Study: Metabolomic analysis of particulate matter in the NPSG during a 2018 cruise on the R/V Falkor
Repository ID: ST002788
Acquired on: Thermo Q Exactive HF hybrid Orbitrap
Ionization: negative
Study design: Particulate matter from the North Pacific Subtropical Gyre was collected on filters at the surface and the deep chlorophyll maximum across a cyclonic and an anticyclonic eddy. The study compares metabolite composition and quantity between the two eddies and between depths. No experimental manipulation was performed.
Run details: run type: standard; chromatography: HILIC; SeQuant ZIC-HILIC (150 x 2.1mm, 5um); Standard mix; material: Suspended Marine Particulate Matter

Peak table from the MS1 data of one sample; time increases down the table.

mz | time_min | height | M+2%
180.957 | 5.69 | 2.1e5 | -
61.010 | 5.69 | 1.7e5 | -
273.098 | 5.69 | 1.1e5 | -
61.004 | 5.70 | 2.1e5 | -
125.035 | 5.70 | 2.0e5 | -
100.003 | 5.70 | 1.7e5 | -
235.119 | 5.70 | 1.5e5 | -
201.113 | 5.70 | 1.2e5 | -
135.067 | 5.70 | 9.6e4 | -
105.935 | 5.72 | 1.2e5 | -
257.103 | 5.72 | 1.0e5 | -
79.956 | 5.73 | 2.9e5 | -
61.027 | 5.73 | 2.6e5 | -
133.051 | 5.75 | 2.1e5 | -
122.035 | 5.75 | 1.9e5 | -
241.108 | 5.75 | 1.7e5 | -
155.999 | 5.76 | 1.5e5 | -
201.077 | 5.78 | 1.6e5 | -
275.114 | 5.79 | 1.4e5 | -
100.762 | 5.81 | 1.3e5 | -
315.145 | 5.81 | 1.0e5 | -
105.045 | 5.82 | 4.1e5 | -
115.039 | 5.82 | 1.8e5 | -
187.097 | 5.82 | 1.7e5 | -
335.171 | 5.82 | 1.1e5 | -
305.124 | 5.82 | 1.1e5 | -
72.992 | 5.84 | 4.5e5 | -
78.918 | 5.84 | 1.7e5 | -
100.969 | 5.87 | 2.0e5 | -
101.076 | 5.87 | 1.9e5 | -
227.337 | 5.87 | 1.8e5 | -
257.139 | 5.87 | 8.4e4 | -
82.040 | 5.92 | 5.3e5 | -
92.024 | 5.92 | 4.2e5 | -
82.029 | 5.92 | 3.8e5 | -
65.013 | 5.92 | 3.6e5 | -
97.065 | 5.92 | 1.9e5 | -
61.017 | 5.93 | 2.7e5 | -
61.027 | 5.95 | 2.8e5 | -
186.078 | 5.95 | 1.7e5 | -
220.179 | 5.96 | 1.0e5 | -
60.869 | 5.98 | 5.4e5 | -
100.762 | 5.98 | 1.8e5 | -
347.171 | 5.99 | 1.5e5 | -
60.974 | 5.99 | 1.3e5 | -
114.018 | 6.02 | 2.0e5 | -
61.005 | 6.02 | 1.7e5 | -
171.102 | 6.02 | 1.5e5 | -
317.161 | 6.02 | 1.4e5 | -
154.946 | 6.03 | 1.7e5 | -
275.114 | 6.03 | 1.3e5 | -
201.113 | 6.03 | 1.2e5 | -
305.124 | 6.03 | 1.1e5 | -
84.008 | 6.05 | 1.1e5 | -
245.103 | 6.06 | 1.8e5 | -
101.076 | 6.06 | 1.5e5 | -
273.098 | 6.06 | 1.1e5 | -
127.039 | 6.08 | 2.2e5 | -
133.051 | 6.08 | 1.5e5 | -
256.236 | 6.08 | 1.5e5 | -
194.905 | 6.08 | 1.4e5 | -
101.285 | 6.09 | 2.5e5 | -
100.763 | 6.09 | 2.1e5 | -
219.123 | 6.09 | 1.2e5 | -
60.967 | 6.11 | 5.9e5 | -
100.969 | 6.11 | 2.0e5 | -
257.103 | 6.11 | 9.6e4 | -
229.108 | 6.12 | 1.2e5 | -
101.098 | 6.14 | 8.5e4 | -
110.035 | 6.15 | 5.3e5 | -
68.013 | 6.15 | 2.9e5 | -
155.070 | 6.15 | 1.1e5 | -
180.957 | 6.15 | 1.1e5 | -
65.997 | 6.17 | 3.1e5 | -
96.976 | 6.17 | 2.5e5 | -
111.055 | 6.17 | 2.1e5 | -
562.874 | 6.17 | 1.8e5 | -
291.145 | 6.17 | 1.8e5 | -
227.201 | 6.17 | 8.9e4 | -
227.092 | 6.17 | 8.7e4 | -
107.024 | 6.19 | 2.3e5 | -
122.035 | 6.19 | 1.6e5 | -
61.010 | 6.19 | 1.4e5 | -
101.004 | 6.20 | 3.0e5 | -
187.097 | 6.20 | 1.5e5 | -
61.027 | 6.22 | 2.3e5 | -
111.019 | 6.22 | 1.5e5 | -
227.333 | 6.23 | 2.0e5 | -
138.066 | 6.23 | 1.7e5 | -
103.030 | 6.23 | 1.7e5 | -
336.327 | 6.25 | 1.5e5 | -
125.899 | 6.25 | 1.3e5 | -
121.028 | 6.26 | 1.5e5 | -
78.918 | 6.26 | 1.1e5 | -
275.114 | 6.28 | 1.6e5 | -
100.003 | 6.28 | 1.5e5 | -
165.018 | 6.28 | 1.2e5 | -
335.171 | 6.28 | 1.2e5 | -
271.119 | 6.28 | 1.1e5 | -
180.052 | 6.29 | 2.3e5 | -
127.050 | 6.29 | 9.8e4 | -
346.872 | 6.29 | 9.8e4 | -
130.086 | 6.31 | 3.3e5 | -
93.008 | 6.31 | 1.0e5 | -
100.970 | 6.32 | 1.4e5 | -
100.762 | 6.35 | 2.0e5 | -
171.067 | 6.37 | 4.5e5 | -
118.040 | 6.37 | 3.9e5 | -
141.003 | 6.37 | 3.6e5 | -
172.062 | 6.37 | 2.0e5 | -
201.077 | 6.37 | 1.7e5 | -
117.054 | 6.37 | 1.7e5 | -
90.009 | 6.37 | 1.6e5 | -
60.978 | 6.37 | 1.5e5 | -
84.008 | 6.37 | 1.3e5 | -
61.027 | 6.38 | 3.2e5 | -
80.964 | 6.38 | 3.1e5 | -
231.087 | 6.38 | 2.3e5 | -
347.171 | 6.38 | 1.6e5 | -
120.056 | 6.40 | 4.9e5 | -
163.062 | 6.40 | 3.5e5 | -
133.051 | 6.40 | 3.4e5 | -
61.009 | 6.40 | 1.6e5 | -
173.082 | 6.40 | 1.5e5 | -
121.040 | 6.40 | 1.1e5 | -
187.061 | 6.40 | 1.1e5 | -
105.045 | 6.41 | 5.3e5 | -
92.024 | 6.41 | 5.2e5 | -
68.013 | 6.41 | 4.6e5 | -
136.051 | 6.41 | 4.5e5 | -
134.035 | 6.41 | 4.5e5 | -
65.997 | 6.41 | 4.3e5 | -
148.051 | 6.41 | 4.1e5 | -
130.040 | 6.41 | 4.1e5 | -
121.051 | 6.41 | 4.0e5 | -
123.055 | 6.41 | 3.9e5 | -
131.035 | 6.41 | 3.8e5 | -
82.029 | 6.41 | 3.7e5 | -
124.051 | 6.41 | 3.4e5 | -
122.035 | 6.41 | 3.1e5 | -
147.067 | 6.41 | 2.9e5 | -
111.055 | 6.41 | 2.9e5 | -
157.051 | 6.41 | 2.8e5 | -
186.078 | 6.41 | 2.7e5 | -
95.024 | 6.41 | 2.5e5 | -
175.061 | 6.41 | 2.5e5 | -
138.066 | 6.41 | 2.5e5 | -
107.024 | 6.41 | 2.4e5 | -
96.055 | 6.41 | 2.0e5 | -
114.019 | 6.41 | 1.8e5 | -
75.008 | 6.41 | 1.7e5 | -
201.113 | 6.41 | 1.3e5 | -
239.140 | 6.41 | 8.8e4 | -
256.236 | 6.44 | 1.4e5 | -
100.762 | 6.46 | 2.0e5 | -
317.161 | 6.46 | 1.7e5 | -
257.103 | 6.46 | 1.2e5 | -
171.102 | 6.46 | 1.1e5 | -
157.086 | 6.46 | 7.8e4 | -
60.870 | 6.47 | 5.5e5 | -
61.010 | 6.47 | 1.3e5 | -
101.076 | 6.47 | 1.2e5 | -
307.140 | 6.47 | 9.2e4 | -
61.017 | 6.49 | 5.0e5 | -
335.172 | 6.49 | 1.3e5 | -
191.975 | 6.49 | 1.2e5 | -
173.045 | 6.52 | 3.6e5 | -
99.008 | 6.52 | 1.5e5 | -
80.011 | 6.52 | 1.5e5 | -
293.176 | 6.52 | 1.5e5 | -
172.957 | 6.53 | 3.2e5 | -
219.087 | 6.53 | 2.2e5 | -
336.327 | 6.53 | 1.5e5 | -
284.268 | 6.53 | 1.4e5 | -
157.015 | 6.53 | 1.1e5 | -
165.018 | 6.55 | 1.9e5 | -
95.024 | 6.55 | 1.7e5 | -
271.119 | 6.55 | 1.0e5 | -
137.939 | 6.55 | 1.0e5 | -
329.049 | 6.56 | 4.5e5 | -
61.003 | 6.56 | 2.0e5 | -
227.335 | 6.56 | 1.8e5 | -
333.156 | 6.56 | 1.4e5 | -
235.119 | 6.56 | 1.4e5 | -
125.899 | 6.56 | 9.1e4 | -
178.071 | 6.59 | 2.2e5 | -
217.108 | 6.59 | 1.9e5 | -
116.071 | 6.61 | 2.4e5 | -
305.124 | 6.61 | 1.2e5 | -
205.072 | 6.61 | 8.9e4 | -
187.061 | 6.61 | 7.4e4 | -
127.050 | 6.62 | 1.1e5 | -
61.009 | 6.65 | 1.6e5 | -
111.019 | 6.65 | 1.6e5 | -
271.119 | 6.65 | 1.2e5 | -
185.154 | 6.65 | 1.2e5 | -
146.071 | 6.65 | 1.1e5 | -
368.025 | 6.67 | 2.2e5 | -
201.113 | 6.67 | 1.4e5 | -
68.013 | 6.69 | 3.6e5 | -
65.997 | 6.69 | 2.4e5 | -
162.067 | 6.69 | 1.7e5 | -
138.066 | 6.69 | 1.7e5 | -
173.082 | 6.69 | 1.7e5 | -
266.090 | 6.69 | 1.5e5 | -
60.870 | 6.72 | 5.3e5 | -
141.003 | 6.72 | 3.0e5 | -
117.091 | 6.75 | 1.1e5 | -
336.328 | 6.76 | 1.3e5 | -
84.008 | 6.78 | 1.2e5 | -
194.905 | 6.78 | 1.0e5 | -
171.102 | 6.79 | 1.1e5 | -
121.028 | 6.81 | 1.9e5 | -
75.008 | 6.81 | 1.3e5 | -
137.940 | 6.82 | 1.0e5 | -
87.044 | 6.84 | 3.3e5 | -
61.009 | 6.84 | 1.7e5 | -
80.011 | 6.84 | 1.4e5 | -
162.041 | 6.84 | 1.2e5 | -
61.004 | 6.85 | 1.7e5 | -
60.978 | 6.85 | 1.2e5 | -
365.044 | 6.85 | 1.0e5 | -
307.054 | 6.87 | 3.2e5 | -
105.959 | 6.88 | 1.5e5 | -
157.997 | 6.90 | 9.3e4 | -
118.040 | 6.91 | 3.0e5 | -
171.067 | 6.91 | 3.0e5 | -
105.045 | 6.91 | 2.5e5 | -
60.974 | 6.91 | 1.6e5 | -
198.078 | 6.91 | 1.4e5 | -
162.066 | 6.91 | 1.3e5 | -
117.055 | 6.91 | 1.0e5 | -
130.040 | 6.93 | 3.0e5 | -
227.331 | 6.93 | 1.9e5 | -
125.899 | 6.93 | 1.3e5 | -
144.056 | 6.93 | 1.2e5 | -
96.055 | 6.93 | 1.0e5 | -
93.008 | 6.93 | 9.1e4 | -
151.039 | 6.93 | 7.8e4 | -
126.997 | 6.94 | 2.2e5 | -
61.017 | 6.96 | 5.7e5 | -
256.236 | 6.96 | 1.0e5 | -
307.140 | 6.96 | 1.0e5 | -
198.956 | 6.96 | 8.9e4 | -
205.072 | 6.96 | 7.4e4 | -
273.098 | 6.99 | 1.1e5 | -
60.947 | 7.02 | 3.4e5 | -
61.036 | 7.02 | 2.5e5 | -
60.974 | 7.02 | 1.8e5 | -
293.107 | 7.03 | 1.5e5 | -
80.964 | 7.06 | 3.6e5 | -
346.872 | 7.06 | 1.8e5 | -
149.994 | 7.06 | 1.7e5 | -
90.008 | 7.06 | 1.6e5 | -
168.014 | 7.06 | 1.3e5 | -
100.003 | 7.06 | 1.0e5 | -
256.947 | 7.06 | 1.0e5 | -
124.051 | 7.08 | 1.7e5 | -
125.990 | 7.08 | 1.3e5 | -
106.980 | 7.09 | 2.7e5 | -
141.003 | 7.09 | 1.6e5 | -
129.038 | 7.09 | 1.6e5 | -
85.998 | 7.09 | 1.2e5 | -
146.071 | 7.09 | 1.2e5 | -
213.073 | 7.09 | 1.2e5 | -
229.998 | 7.09 | 9.5e4 | -
82.029 | 7.11 | 5.0e5 | -
82.040 | 7.11 | 4.3e5 | -
65.013 | 7.11 | 4.2e5 | -
68.013 | 7.11 | 4.1e5 | -
65.997 | 7.11 | 3.1e5 | -
93.008 | 7.11 | 1.8e5 | -
99.019 | 7.11 | 1.7e5 | -
114.019 | 7.11 | 1.6e5 | -
144.056 | 7.11 | 1.1e5 | -
79.956 | 7.12 | 3.2e5 | -
60.978 | 7.12 | 1.3e5 | -
136.051 | 7.14 | 3.5e5 | -
122.035 | 7.14 | 3.0e5 | -
164.971 | 7.14 | 1.7e5 | -
108.019 | 7.14 | 1.2e5 | -
113.060 | 7.17 | 8.7e4 | -
560.876 | 7.20 | 5.2e5 | -
80.011 | 7.20 | 1.7e5 | -
289.093 | 7.20 | 1.5e5 | -
61.011 | 7.20 | 1.3e5 | -
202.072 | 7.20 | 1.1e5 | -
317.161 | 7.20 | 1.0e5 | -
215.074 | 7.20 | 1.0e5 | -
61.027 | 7.22 | 3.3e5 | -
60.957 | 7.22 | 2.1e5 | -
284.268 | 7.22 | 6.7e4 | -
201.113 | 7.23 | 1.8e5 | -
60.967 | 7.25 | 2.0e5 | -
142.050 | 7.25 | 1.7e5 | -
333.156 | 7.25 | 1.3e5 | -
336.328 | 7.26 | 8.8e4 | -
117.091 | 7.28 | 9.0e4 | -
346.081 | 7.29 | 1.6e5 | -
273.098 | 7.29 | 1.1e5 | -
66.009 | 7.31 | 3.3e5 | -
138.066 | 7.31 | 2.1e5 | -
121.040 | 7.31 | 1.7e5 | -
97.040 | 7.31 | 1.4e5 | -
125.035 | 7.31 | 1.2e5 | -
160.051 | 7.31 | 7.9e4 | -
84.008 | 7.32 | 1.4e5 | -
139.016 | 7.32 | 1.2e5 | -
198.956 | 7.32 | 1.1e5 | -
282.058 | 7.34 | 3.4e5 | -
157.051 | 7.34 | 2.8e5 | -
393.098 | 7.34 | 1.6e5 | -
217.108 | 7.34 | 1.3e5 | -
133.039 | 7.34 | 7.5e4 | -
168.004 | 7.34 | 6.8e4 | -
145.051 | 7.35 | 5.5e5 | -
144.056 | 7.35 | 1.4e5 | -
172.062 | 7.35 | 1.3e5 | -
107.933 | 7.35 | 8.7e4 | -
61.002 | 7.37 | 5.8e5 | -
99.008 | 7.38 | 1.1e5 | -
122.975 | 7.38 | 1.0e5 | -
60.869 | 7.40 | 4.8e5 | -
154.946 | 7.40 | 8.0e4 | -
220.178 | 7.40 | 6.4e4 | -
126.997 | 7.41 | 1.3e5 | -
61.009 | 7.41 | 1.1e5 | -
117.003 | 7.43 | 1.7e5 | -
60.975 | 7.43 | 1.7e5 | -
61.004 | 7.43 | 1.2e5 | -
155.001 | 7.43 | 1.1e5 | -
293.176 | 7.43 | 8.8e4 | -
137.939 | 7.45 | 1.1e5 | -
227.333 | 7.46 | 1.6e5 | -
206.103 | 7.47 | 1.2e5 | -
171.138 | 7.47 | 1.1e5 | -
157.015 | 7.47 | 7.5e4 | -
133.015 | 7.49 | 1.8e5 | -
125.899 | 7.49 | 1.4e5 | -
153.039 | 7.50 | 2.3e5 | -
190.022 | 7.50 | 2.1e5 | -
111.055 | 7.50 | 1.9e5 | -
66.009 | 7.50 | 1.9e5 | -
61.009 | 7.50 | 1.5e5 | -
80.011 | 7.50 | 1.2e5 | -
121.040 | 7.52 | 1.5e5 | -
108.019 | 7.52 | 1.5e5 | -
268.104 | 7.52 | 1.2e5 | -
256.947 | 7.52 | 1.2e5 | -
307.140 | 7.52 | 9.9e4 | -
125.035 | 7.52 | 9.8e4 | -
215.074 | 7.52 | 8.2e4 | -
291.145 | 7.53 | 8.7e4 | -
60.870 | 7.55 | 3.9e5 | -
214.080 | 7.55 | 6.3e4 | -
160.097 | 7.56 | 1.2e5 | -
129.018 | 7.58 | 1.7e5 | -
136.957 | 7.64 | 1.1e5 | -
60.016 | 7.64 | 1.1e5 | -
273.098 | 7.65 | 1.1e5 | -
217.108 | 7.65 | 1.0e5 | -
61.027 | 7.67 | 2.3e5 | -
105.935 | 7.67 | 2.1e5 | -
61.009 | 7.67 | 1.4e5 | -
158.007 | 7.67 | 6.4e4 | -
60.957 | 7.70 | 2.1e5 | -
154.946 | 7.70 | 1.0e5 | -
284.268 | 7.70 | 7.7e4 | -
123.901 | 7.72 | 3.0e5 | -
61.036 | 7.72 | 1.5e5 | -
198.956 | 7.72 | 1.2e5 | -
106.980 | 7.72 | 7.9e4 | -
61.017 | 7.73 | 4.3e5 | -
75.008 | 7.73 | 1.8e5 | -
333.156 | 7.73 | 1.1e5 | -
146.960 | 7.73 | 1.0e5 | -
146.024 | 7.73 | 1.0e5 | -
155.070 | 7.73 | 7.0e4 | -
137.940 | 7.75 | 9.5e4 | -
256.236 | 7.75 | 9.4e4 | -
171.102 | 7.75 | 8.0e4 | -
116.933 | 7.76 | 3.3e5 | -
60.016 | 7.76 | 9.8e4 | -
83.013 | 7.76 | 9.4e4 | -
60.870 | 7.78 | 5.6e5 | -
216.072 | 7.78 | 1.7e5 | -
146.035 | 7.78 | 1.0e5 | -
89.013 | 7.78 | 9.1e4 | -
158.046 | 7.78 | 8.4e4 | -
108.019 | 7.79 | 1.9e5 | -
171.138 | 7.79 | 1.3e5 | -
135.055 | 7.79 | 1.0e5 | -
336.328 | 7.79 | 9.4e4 | -
253.093 | 7.79 | 9.0e4 | -
113.034 | 7.79 | 7.4e4 | -
131.035 | 7.80 | 4.6e5 | -
130.040 | 7.80 | 4.5e5 | -
122.035 | 7.80 | 2.9e5 | -
203.092 | 7.80 | 1.5e5 | -
184.062 | 7.80 | 1.2e5 | -
